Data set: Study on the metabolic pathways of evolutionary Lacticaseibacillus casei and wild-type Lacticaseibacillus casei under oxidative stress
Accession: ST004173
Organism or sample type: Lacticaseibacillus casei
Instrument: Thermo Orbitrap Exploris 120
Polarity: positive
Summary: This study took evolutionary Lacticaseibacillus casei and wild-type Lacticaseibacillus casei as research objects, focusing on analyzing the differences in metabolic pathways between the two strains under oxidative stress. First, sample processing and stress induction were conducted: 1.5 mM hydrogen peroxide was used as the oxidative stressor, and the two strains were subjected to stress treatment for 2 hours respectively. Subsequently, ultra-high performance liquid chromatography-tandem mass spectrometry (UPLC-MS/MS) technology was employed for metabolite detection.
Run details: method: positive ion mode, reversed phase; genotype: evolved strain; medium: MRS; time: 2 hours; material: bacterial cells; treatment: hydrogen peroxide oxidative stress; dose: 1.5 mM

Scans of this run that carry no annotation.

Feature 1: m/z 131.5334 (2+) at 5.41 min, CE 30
#mz,rel. int.
111.0201,100
90.5069,97
99.5122,73
86.0964,35
78.9989,16
88.0042,14
91.5046,11
112.0178,11
131.5334,11
111.5218,9

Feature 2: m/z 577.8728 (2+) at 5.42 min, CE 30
#mz,rel. int.
309.2787,100
829.4383,71
873.4570,18
310.2821,17
830.4365,15
133.0858,13
961.6099,11
265.0440,9
353.2547,8
352.2498,8

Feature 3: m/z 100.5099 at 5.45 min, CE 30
#mz,rel. int.
59.0604,100
60.0444,15

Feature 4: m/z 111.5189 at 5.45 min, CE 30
#mz,rel. int.
78.9990,100
88.0043,58
79.9967,33
83.9968,32
42.0338,28
89.0020,22
84.9945,14
69.9936,12
91.0089,11
98.0000,10

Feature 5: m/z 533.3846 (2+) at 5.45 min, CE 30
#mz,rel. int.
309.2788,100
133.0859,36
741.3878,20
310.2823,15
177.1121,10
785.4100,8
1049.6503,4

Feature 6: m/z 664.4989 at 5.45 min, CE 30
#mz,rel. int.
496.2692,100
495.2658,51
552.3318,42
440.2067,20
439.2031,15
551.3285,12
608.3948,7
89.0597,5
497.2721,4
307.2632,4

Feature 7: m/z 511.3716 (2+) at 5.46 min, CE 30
#mz,rel. int.
309.2788,100
133.0859,43
310.2831,15
177.1121,12
339.2865,7
697.3592,5
121.1013,5

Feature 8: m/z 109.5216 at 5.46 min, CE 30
#mz,rel. int.
77.9987,100
87.0040,65
89.0083,51
98.0136,24
42.0338,18
68.9934,12
77.0011,6
90.0083,5
82.9965,4

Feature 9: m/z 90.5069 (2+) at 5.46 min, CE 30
#mz,rel. int.
44.0495,100

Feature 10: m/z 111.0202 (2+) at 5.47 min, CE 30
#mz,rel. int.
90.5069,100
99.5122,64
111.0202,64
78.9990,44
88.0042,29
83.9967,13
115.9640,12
91.5046,10
133.9747,7
138.9801,7

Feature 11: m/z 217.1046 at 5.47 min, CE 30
#mz,rel. int.
217.1044,100
135.9265,2
161.4050,2
67.4280,2
166.2818,1
113.9301,1

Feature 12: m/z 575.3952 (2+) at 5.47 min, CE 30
#mz,rel. int.
309.2788,100
133.0860,28
310.2827,13
123.1166,9
575.3965,9
177.1125,7
155.0708,6
135.1171,5
121.1016,5
137.1327,5

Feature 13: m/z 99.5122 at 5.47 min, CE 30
#mz,rel. int.
69.0337,100
83.0858,76
58.0291,73
83.0131,57
71.0488,52

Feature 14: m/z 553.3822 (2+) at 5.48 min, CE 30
#mz,rel. int.
309.2787,100
133.0860,23
310.2819,13
177.1118,7
155.0705,6

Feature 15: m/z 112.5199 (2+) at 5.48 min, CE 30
#mz,rel. int.
91.5047,100
100.5099,62
79.9967,47
89.0020,31
84.9945,14
92.5034,14
117.9595,13
92.0060,12
140.9755,10
101.5087,9

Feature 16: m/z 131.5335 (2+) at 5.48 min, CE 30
#mz,rel. int.
111.0201,100
90.5069,87
99.5122,64
86.0964,32
88.0042,13
78.9989,12
112.0178,11
131.5334,10
91.5046,9
111.5218,9

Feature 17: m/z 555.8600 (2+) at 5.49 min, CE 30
#mz,rel. int.
309.2788,100
785.4132,75
829.4299,23
786.4144,20
133.0860,19
310.2815,15
917.5837,12
873.5554,10
313.2757,9
961.6028,9

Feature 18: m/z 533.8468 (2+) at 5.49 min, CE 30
#mz,rel. int.
309.2787,100
741.3879,43
133.0859,27
785.4101,19
310.2824,17
742.3896,13
1049.6562,9
786.4111,7
177.1123,6
873.5515,6

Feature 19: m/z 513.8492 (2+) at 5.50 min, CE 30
#mz,rel. int.
309.2787,100
701.3928,67
745.4152,39
702.3947,20
133.0860,16
1009.6711,14
1005.6357,11
310.2819,10
746.4222,9
1010.6745,7

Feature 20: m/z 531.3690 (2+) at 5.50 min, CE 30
#mz,rel. int.
309.2787,100
133.0858,26
310.2820,19
177.1121,7
155.0698,7
111.0439,6

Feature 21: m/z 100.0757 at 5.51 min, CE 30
#mz,rel. int.
100.0756,100
59.0604,2

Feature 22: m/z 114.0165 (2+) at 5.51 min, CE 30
#mz,rel. int.
114.0166,100
102.5085,87
93.5033,72
91.0005,46
81.9951,26
93.0051,25
68.0494,22
102.0104,20
90.5024,15
101.5088,15

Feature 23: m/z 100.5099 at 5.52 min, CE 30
#mz,rel. int.
59.0604,100
60.0444,13

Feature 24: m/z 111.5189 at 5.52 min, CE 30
#mz,rel. int.
78.9990,100
88.0042,67
79.9967,44
83.9968,37
42.0338,30
89.0019,24
91.0088,16
84.9944,15
69.9937,13
97.9999,11

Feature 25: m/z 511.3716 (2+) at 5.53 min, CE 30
#mz,rel. int.
309.2789,100
133.0858,39
697.3601,18
310.2818,15
177.1125,11
1005.6371,11
741.3853,10
339.2894,6
135.1172,4

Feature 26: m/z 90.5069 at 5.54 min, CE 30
#mz,rel. int.
44.0495,100

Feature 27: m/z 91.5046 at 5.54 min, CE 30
#mz,rel. int.
45.0528,100

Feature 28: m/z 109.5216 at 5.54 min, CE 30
#mz,rel. int.
77.9987,100
87.0040,59
89.0082,50
98.0136,19
42.0338,18
68.9934,13
77.0011,7
82.9966,6
90.0083,4

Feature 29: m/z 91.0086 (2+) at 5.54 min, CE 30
#mz,rel. int.
44.0495,100
88.7913,84
81.1494,78
77.8571,76
151.4514,73
56.9247,73

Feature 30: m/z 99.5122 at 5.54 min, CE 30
#mz,rel. int.
58.0291,100
69.0336,69
82.0649,48
45.0518,37

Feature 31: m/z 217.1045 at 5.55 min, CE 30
#mz,rel. int.
217.1044,100
135.9261,3

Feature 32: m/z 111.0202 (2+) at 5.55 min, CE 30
#mz,rel. int.
90.5069,100
99.5122,60
111.0201,59
78.9989,39
88.0042,23
115.9640,13
83.9967,12
91.5046,11
138.9800,7
100.5098,6

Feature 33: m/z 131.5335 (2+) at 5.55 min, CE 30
#mz,rel. int.
111.0201,100
90.5069,86
99.5121,68
86.0964,34
88.0042,13
78.9989,12
131.5334,11
112.0178,11
91.5046,10
111.5218,9

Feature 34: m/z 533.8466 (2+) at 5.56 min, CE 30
#mz,rel. int.
309.2786,100
741.3876,78
785.4101,38
742.3907,19
310.2813,18
133.0859,17
1049.6587,16
786.4152,12
873.5475,11
917.5739,9

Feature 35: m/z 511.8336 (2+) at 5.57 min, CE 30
#mz,rel. int.
309.2786,100
697.3621,49
133.0858,29
741.3813,25
310.2829,21
1005.6283,19
698.3626,11
1006.6364,11
873.5596,10
177.1119,9

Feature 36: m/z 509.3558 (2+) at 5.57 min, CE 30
#mz,rel. int.
309.2785,100
133.0859,33
310.2810,19
155.0697,10
177.1121,8
109.1011,6
121.1009,4
309.3240,4
123.1166,4
337.2738,4

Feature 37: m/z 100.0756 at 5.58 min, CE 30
#mz,rel. int.
100.0756,100
59.0603,3

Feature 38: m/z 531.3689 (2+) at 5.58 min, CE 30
#mz,rel. int.
309.2787,100
133.0858,25
310.2814,14
177.1123,6
155.0709,6
111.0440,4

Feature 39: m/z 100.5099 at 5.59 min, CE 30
#mz,rel. int.
59.0604,100
60.0444,14

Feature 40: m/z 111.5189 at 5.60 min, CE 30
#mz,rel. int.
78.9989,100
88.0042,53
79.9966,32
83.9967,28
42.0338,26
89.0019,21
91.0089,13
69.9936,11
84.9944,10
97.9998,9

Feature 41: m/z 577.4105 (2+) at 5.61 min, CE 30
#mz,rel. int.
309.2786,100
133.0860,32
310.2810,14
265.0446,10
177.1122,9
334.2415,7
353.2536,6
335.2464,6
352.2504,6
123.1169,5

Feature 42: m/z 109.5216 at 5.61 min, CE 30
#mz,rel. int.
77.9987,100
87.0039,63
89.0082,44
98.0135,20
42.0338,19
68.9934,13
77.0010,6
90.0083,5
82.9966,5

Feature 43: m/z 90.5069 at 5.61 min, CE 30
#mz,rel. int.
44.0495,100

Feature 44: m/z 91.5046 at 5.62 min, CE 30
#mz,rel. int.
45.0528,100
44.0496,55
72.0717,44

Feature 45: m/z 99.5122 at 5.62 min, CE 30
#mz,rel. int.
58.0289,100
69.0334,71
82.0648,55

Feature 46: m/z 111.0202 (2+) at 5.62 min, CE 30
#mz,rel. int.
90.5069,100
111.0201,57
99.5121,53
78.9989,39
88.0042,24
115.9640,11
83.9967,11
91.5046,10
138.9799,8
69.9936,6

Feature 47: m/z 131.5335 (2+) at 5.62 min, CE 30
#mz,rel. int.
111.0201,100
90.5069,82
99.5121,61
86.0964,34
88.0042,13
78.9989,12
131.5334,11
112.0178,10
111.5217,9
91.5046,9

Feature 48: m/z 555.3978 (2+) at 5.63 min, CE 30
#mz,rel. int.
309.2788,100
133.0859,39
310.2833,17
313.2735,13
177.1119,10
785.4183,8
226.9390,5
131.0704,5

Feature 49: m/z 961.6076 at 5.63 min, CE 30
#mz,rel. int.
961.6066,100
309.2787,9
106.8475,5
310.2822,3
133.0859,2

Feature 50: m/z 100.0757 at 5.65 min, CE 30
#mz,rel. int.
100.0756,100
59.0604,3

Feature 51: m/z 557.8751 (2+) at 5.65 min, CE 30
#mz,rel. int.
789.4445,100
309.2786,100
790.4495,32
833.4559,25
310.2818,17
133.0857,13
1097.7178,10
177.1122,8
834.4742,7
877.5870,7

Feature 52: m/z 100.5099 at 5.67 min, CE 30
#mz,rel. int.
59.0604,100
60.0444,12

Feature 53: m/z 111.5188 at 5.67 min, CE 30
#mz,rel. int.
78.9989,100
88.0042,65
79.9966,41
83.9967,34
42.0338,28
89.0018,26
84.9944,17
91.0089,14
98.0000,13
69.9936,13

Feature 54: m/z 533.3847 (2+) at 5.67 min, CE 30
#mz,rel. int.
309.2787,100
133.0858,33
310.2824,14
177.1118,12
741.3862,9
785.4161,6
195.0024,5

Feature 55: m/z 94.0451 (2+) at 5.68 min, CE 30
#mz,rel. int.
73.5318,100
94.0451,98
82.5371,92
71.0293,71
62.0237,44
74.0324,15
54.0339,13
112.9486,11
168.9046,10
83.0388,10

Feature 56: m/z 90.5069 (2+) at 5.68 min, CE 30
#mz,rel. int.
44.0495,100
99.5126,4

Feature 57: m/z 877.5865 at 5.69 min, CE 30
#mz,rel. int.
877.5853,100
133.0862,1

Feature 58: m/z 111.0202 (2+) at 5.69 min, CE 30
#mz,rel. int.
90.5069,100
111.0202,63
99.5122,55
78.9989,42
88.0042,24
83.9968,14
115.9640,12
91.5046,11
138.9799,7
91.0088,7

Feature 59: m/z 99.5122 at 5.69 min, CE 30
#mz,rel. int.
69.0336,100
58.0289,57
72.0446,47
83.0855,44
71.0494,34

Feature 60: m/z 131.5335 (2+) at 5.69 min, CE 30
#mz,rel. int.
111.0201,100
90.5069,84
99.5121,62
86.0964,37
78.9989,12
88.0042,12
112.0178,12
131.5334,11
91.5046,10
111.5218,9

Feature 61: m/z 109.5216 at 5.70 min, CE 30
#mz,rel. int.
77.9987,100
87.0040,58
89.0083,35
42.0338,18
98.0137,15
68.9934,14
90.0083,8
82.9966,6
77.0012,6

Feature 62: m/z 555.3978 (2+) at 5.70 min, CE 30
#mz,rel. int.
309.2787,100
133.0859,35
310.2820,14
177.1118,9
313.2725,6

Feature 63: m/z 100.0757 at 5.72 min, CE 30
#mz,rel. int.
100.0756,100
59.0604,3

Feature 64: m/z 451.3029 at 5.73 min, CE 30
#mz,rel. int.
173.0783,100
451.3029,29
171.0626,4

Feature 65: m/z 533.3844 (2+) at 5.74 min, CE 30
#mz,rel. int.
279.2317,100
309.2785,91
310.2820,49
133.0859,43
123.1167,25
137.1325,22
177.1120,11
223.1695,10
151.1484,10
173.1324,9

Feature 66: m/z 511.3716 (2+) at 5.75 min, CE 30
#mz,rel. int.
309.2787,100
133.0860,40
310.2828,15
177.1120,13
339.2892,6
135.1167,4
131.0701,4
109.1011,4

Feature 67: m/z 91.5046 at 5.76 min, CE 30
#mz,rel. int.
42.4418,100
51.9183,97
81.7250,96
69.4654,96
55.1222,93
46.4132,92
41.5606,89

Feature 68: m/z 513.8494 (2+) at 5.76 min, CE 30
#mz,rel. int.
701.3921,100
309.2787,86
745.4150,46
702.3953,24
1009.6684,23
746.4206,17
310.2816,12
1010.6769,11
133.0857,10
256.2135,7

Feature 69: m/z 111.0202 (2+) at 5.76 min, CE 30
#mz,rel. int.
90.5069,100
111.0201,59
99.5122,54
78.9989,38
88.0042,23
83.9967,13
115.9640,12
91.5046,8
138.9800,8
69.9936,6

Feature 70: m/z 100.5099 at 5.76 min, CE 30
#mz,rel. int.
59.0604,100
60.0444,13

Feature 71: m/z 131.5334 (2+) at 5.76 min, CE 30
#mz,rel. int.
111.0201,100
90.5069,82
99.5121,61
86.0964,39
78.9989,13
88.0042,12
131.5334,11
112.0178,11
91.5046,10
111.5218,8

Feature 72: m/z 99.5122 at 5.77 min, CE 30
#mz,rel. int.
69.0335,100
58.0289,76
72.0451,31

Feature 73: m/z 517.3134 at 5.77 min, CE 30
#mz,rel. int.
517.3127,100
89.0596,2
309.2790,2
310.2816,1
87.0438,1
133.0849,1
81.0695,1
279.2315,1

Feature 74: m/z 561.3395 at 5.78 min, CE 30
#mz,rel. int.
561.3380,100
89.0595,2
95.0854,1
309.2782,1
133.0857,1
81.0698,1
87.0441,1
109.1008,1
69.0699,1
83.0855,1

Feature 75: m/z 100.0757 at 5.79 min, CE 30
#mz,rel. int.
100.0756,100
59.0603,3

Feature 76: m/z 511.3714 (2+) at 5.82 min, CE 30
#mz,rel. int.
309.2785,100
133.0859,41
310.2823,13
177.1120,12
339.2894,7

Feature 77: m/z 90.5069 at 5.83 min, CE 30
#mz,rel. int.
44.0495,100

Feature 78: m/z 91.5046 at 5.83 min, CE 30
#mz,rel. int.
45.0529,100
52.9305,47
88.9303,47

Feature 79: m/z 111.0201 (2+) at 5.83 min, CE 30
#mz,rel. int.
90.5069,100
111.0201,64
99.5121,57
78.9989,42
88.0042,25
83.9967,13
115.9640,11
91.5045,8
69.9935,7
133.9744,6

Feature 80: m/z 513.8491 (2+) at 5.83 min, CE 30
#mz,rel. int.
701.3921,100
309.2786,92
745.4180,56
702.3977,27
1009.6658,24
746.4200,13
310.2829,12
133.0858,11
1010.6624,9
833.5608,8

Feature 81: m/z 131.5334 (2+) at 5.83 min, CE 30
#mz,rel. int.
111.0201,100
90.5068,79
99.5121,60
86.0964,40
88.0042,12
131.5334,12
78.9989,11
112.0178,10
111.5218,9
91.5046,9

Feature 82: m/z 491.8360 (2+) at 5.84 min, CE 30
#mz,rel. int.
657.3668,100
309.2787,87
701.3909,82
965.6382,41
658.3703,23
966.6379,19
702.4001,18
310.2826,14
280.2347,11
109.1011,10

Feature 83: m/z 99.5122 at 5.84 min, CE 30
#mz,rel. int.
58.0290,100
69.0334,100
72.0449,56
83.0858,54
82.0649,43

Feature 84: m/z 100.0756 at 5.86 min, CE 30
#mz,rel. int.
100.0756,100
59.0604,3

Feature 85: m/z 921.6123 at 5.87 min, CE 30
#mz,rel. int.
921.6110,100
102.4034,5

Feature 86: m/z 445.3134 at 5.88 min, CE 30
#mz,rel. int.
445.3131,100
226.9377,1

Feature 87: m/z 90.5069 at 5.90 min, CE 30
#mz,rel. int.
44.0495,100
72.0808,4

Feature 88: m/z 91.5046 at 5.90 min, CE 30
#mz,rel. int.
45.0528,100
73.3622,44
45.8159,42

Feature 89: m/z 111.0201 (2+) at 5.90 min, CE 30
#mz,rel. int.
90.5069,100
111.0202,67
99.5122,61
78.9989,38
88.0042,23
83.9968,12
115.9640,11
91.5046,9
138.9800,7
91.0089,6

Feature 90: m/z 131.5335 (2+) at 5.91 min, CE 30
#mz,rel. int.
111.0201,100
90.5069,71
99.5122,56
86.0964,41
88.0042,12
131.5334,12
112.0178,12
78.9989,10
91.5046,8
111.5219,8

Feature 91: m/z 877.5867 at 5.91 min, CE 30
#mz,rel. int.
877.5848,100
97.5114,5

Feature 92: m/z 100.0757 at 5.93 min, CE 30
#mz,rel. int.
100.0757,100
59.0604,3

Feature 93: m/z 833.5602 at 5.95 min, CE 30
#mz,rel. int.
833.5587,100
184.0735,2
89.0597,1
133.0862,1
282.2789,1
652.6259,1
653.6291,1

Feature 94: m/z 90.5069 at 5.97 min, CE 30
#mz,rel. int.
44.0495,100

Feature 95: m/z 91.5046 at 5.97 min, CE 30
#mz,rel. int.
44.0495,100
45.0527,71
69.2148,67

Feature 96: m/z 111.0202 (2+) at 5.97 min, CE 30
#mz,rel. int.
90.5069,100
111.0201,68
99.5121,53
78.9989,41
88.0042,23
83.9967,12
115.9640,11
91.5046,9
138.9797,7
131.5333,6

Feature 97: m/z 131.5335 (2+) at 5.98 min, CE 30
#mz,rel. int.
111.0201,100
90.5069,73
99.5121,58
86.0964,46
131.5334,13
112.0178,12
88.0042,11
78.9989,11
91.5046,8
111.5219,8

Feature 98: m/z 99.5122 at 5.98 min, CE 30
#mz,rel. int.
69.0335,100
83.0856,85
58.0288,72
72.0444,66
93.1157,36

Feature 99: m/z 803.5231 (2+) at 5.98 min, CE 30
#mz,rel. int.
307.2630,100
622.6136,65
184.0734,60
623.6180,52
177.1121,36
803.5125,32
305.2475,31
282.2787,19
300.2890,15
306.2498,15

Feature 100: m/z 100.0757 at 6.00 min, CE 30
#mz,rel. int.
100.0756,100
59.0604,3

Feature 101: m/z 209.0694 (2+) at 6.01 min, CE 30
#mz,rel. int.
219.9902,100
57.0699,78
276.0527,49
261.0171,25
144.0019,20
196.9741,19
164.5151,16
132.4934,13
117.9594,13
317.0776,12

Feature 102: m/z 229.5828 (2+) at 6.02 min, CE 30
#mz,rel. int.
219.9901,100
57.0699,85
276.0529,78
144.0016,39
164.5150,38
317.0795,25
153.0068,23
261.0161,21
148.0858,11
277.0569,10

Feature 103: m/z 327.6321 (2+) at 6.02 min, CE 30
#mz,rel. int.
235.0261,100
457.1158,83
319.0111,63
194.9941,60
344.9904,60
383.0442,55
401.0528,53
206.5014,49
89.0598,44
300.9996,42

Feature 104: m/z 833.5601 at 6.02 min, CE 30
#mz,rel. int.
833.5579,100
184.0733,2
89.0597,1
282.2790,1
652.6254,1

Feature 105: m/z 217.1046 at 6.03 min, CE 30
#mz,rel. int.
217.1045,100
50.5849,1
203.0786,1

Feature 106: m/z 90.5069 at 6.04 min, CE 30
#mz,rel. int.
44.0495,100

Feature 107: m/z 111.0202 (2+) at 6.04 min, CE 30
#mz,rel. int.
90.5069,100
111.0202,67
99.5122,64
78.9990,43
88.0043,25
115.9640,11
83.9968,10
91.5047,9
131.5334,7
138.9801,7

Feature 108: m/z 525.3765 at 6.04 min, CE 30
#mz,rel. int.
525.3762,100
89.0597,1

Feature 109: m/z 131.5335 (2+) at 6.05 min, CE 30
#mz,rel. int.
111.0202,100
90.5069,66
99.5122,54
86.0964,50
131.5334,13
112.0178,12
88.0042,12
78.9989,11
111.5218,9
91.5046,8

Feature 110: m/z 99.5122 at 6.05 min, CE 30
#mz,rel. int.
69.0335,100
58.0291,69
83.0855,38
71.0488,32
44.9312,28
42.9968,28
75.9444,27

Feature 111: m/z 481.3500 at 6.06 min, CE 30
#mz,rel. int.
481.3496,100
89.0595,1

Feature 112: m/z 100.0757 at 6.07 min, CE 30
#mz,rel. int.
100.0757,100
59.0604,4

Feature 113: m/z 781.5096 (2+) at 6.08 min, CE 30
#mz,rel. int.
307.2630,100
309.2787,43
177.1120,37
305.2463,19
310.2840,18
552.3362,16
308.2668,15
155.0706,13
608.3946,11
551.3278,11

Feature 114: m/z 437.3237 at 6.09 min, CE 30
#mz,rel. int.
437.3232,100
89.0593,1

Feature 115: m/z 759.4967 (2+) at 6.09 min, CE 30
#mz,rel. int.
184.0733,100
313.2737,45
307.2633,44
177.1121,17
314.2777,12
339.2890,11
305.2472,9
185.0769,6
308.2677,6
155.0702,5

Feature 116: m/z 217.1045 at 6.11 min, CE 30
#mz,rel. int.
217.1045,100
60.0484,1
59.9388,1
54.9077,1
162.1453,1

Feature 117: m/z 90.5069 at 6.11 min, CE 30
#mz,rel. int.
44.0495,100

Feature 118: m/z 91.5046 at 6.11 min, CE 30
#mz,rel. int.
45.0530,100
45.7312,72
53.2099,72
74.0726,71
45.4769,69
53.6129,68
